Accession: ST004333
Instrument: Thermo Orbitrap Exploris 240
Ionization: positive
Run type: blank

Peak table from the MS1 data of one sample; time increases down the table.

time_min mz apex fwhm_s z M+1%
9.96 648.822 5.3e3 20 - -
10.02 760.579 5.7e3 117 - -
10.02 140.997 5.1e3 23 - -
10.02 148.097 5.0e3 19 - -
10.05 129.102 2.9e4 13 - -
10.05 201.196 2.7e4 7 - -
10.05 352.215 9.8e3 71 - -
10.07 217.011 7.4e3 64 - -
10.07 447.347 5.9e3 27 - -
10.07 160.133 5.2e3 25 - -
10.10 254.179 8.0e3 72 - -
10.10 257.233 6.0e3 188 - -
10.10 248.070 6.0e3 65 - -
10.10 158.165 5.3e3 78 - -
10.10 558.421 4.3e3 15 - -
10.13 442.901 8.3e3 199 - -
10.13 221.892 7.7e3 74 - -
10.13 238.944 6.6e3 49 - -
10.13 178.960 5.7e3 30 - -
10.13 480.821 5.6e3 32 - -
10.16 296.233 5.9e3 81 - -
10.18 181.033 3.1e4 58 - -
10.18 324.860 1.1e4 49 - -
10.18 440.829 9.6e3 44 - -
10.18 455.348 7.5e3 84 - -
10.18 248.090 7.3e3 71 - -
10.18 133.101 5.3e3 84 - -
10.21 200.164 3.6e4 7 - -
10.21 184.181 3.1e4 181 - -
10.21 461.359 2.9e4 311 - -
10.21 187.006 2.5e4 51 - -
10.21 205.048 2.0e4 54 - -
10.21 358.880 1.6e4 44 - -
10.21 305.157 1.5e4 85 - -
10.21 254.960 1.2e4 28 - -
10.21 202.994 1.1e4 42 - -
10.21 277.105 9.2e3 39 - -
10.21 239.020 8.8e3 27 - -
10.21 435.379 7.6e3 49 - -
10.21 215.081 7.3e3 13 - -
10.21 242.096 6.8e3 338 - -
10.21 500.379 6.2e3 268 - -
10.21 177.042 6.1e3 7 - -
10.21 160.983 5.8e3 34 - -
10.21 499.374 5.8e3 27 - -
10.21 309.238 4.8e3 13 - -
10.24 199.039 5.9e4 28 - -
10.24 216.028 3.9e4 22 - -
10.24 166.052 2.1e4 27 - -
10.24 218.033 1.7e4 23 - -
10.24 219.017 1.5e4 22 - -
10.24 218.023 1.5e4 22 - -
10.24 390.832 1.3e4 49 - -
10.24 297.965 1.3e4 23 - -
10.24 274.106 1.2e4 80 - -
10.24 268.947 1.2e4 52 - -
10.24 223.077 1.1e4 44 - -
10.24 153.090 1.0e4 28 - -
10.24 217.025 1.0e4 18 - -
10.24 121.035 9.1e3 47 - -
10.24 197.136 8.6e3 23 - -
10.24 232.084 8.0e3 25 - -
10.24 270.254 7.8e3 49 - -
10.24 207.043 7.5e3 63 - -
10.24 257.015 6.8e3 23 - -
10.24 220.913 6.7e3 17 - -
10.24 280.954 6.5e3 27 - -
10.24 515.043 6.2e3 15 - -
10.24 201.061 6.1e3 13 - -
10.24 326.981 6.1e3 23 - -
10.24 391.353 5.3e3 49 - -
10.24 478.972 5.3e3 23 - -
10.27 184.045 1.1e5 23 1 9
10.27 198.044 1.1e5 30 1 5
10.27 179.035 1.1e5 42 - -
10.27 158.012 9.9e4 27 - -
10.27 158.973 8.0e4 28 - -
10.27 180.978 7.7e4 20 - -
10.27 237.944 6.4e4 27 - -
10.27 196.918 5.7e4 27 - -
10.27 158.996 5.5e4 22 - -
10.27 175.001 5.5e4 30 - -
10.27 241.049 5.3e4 25 - -
10.27 124.024 4.9e4 22 - -
10.27 157.975 4.2e4 39 - -
10.27 217.038 4.1e4 25 - -
10.27 202.971 4.0e4 32 - -
10.27 142.035 3.7e4 25 - -
10.27 256.939 3.6e4 22 - -
10.27 182.066 2.9e4 30 - -
10.27 196.004 2.8e4 23 1 21
10.27 195.053 2.7e4 25 - -
10.27 263.146 2.7e4 58 - -
10.27 222.005 2.7e4 25 - -
10.27 341.228 2.6e4 34 - -
10.27 175.985 2.5e4 39 - -
10.27 242.964 2.3e4 32 - -
10.27 225.072 2.0e4 23 - -
10.27 176.996 2.0e4 30 - -
10.27 258.065 1.6e4 25 - -
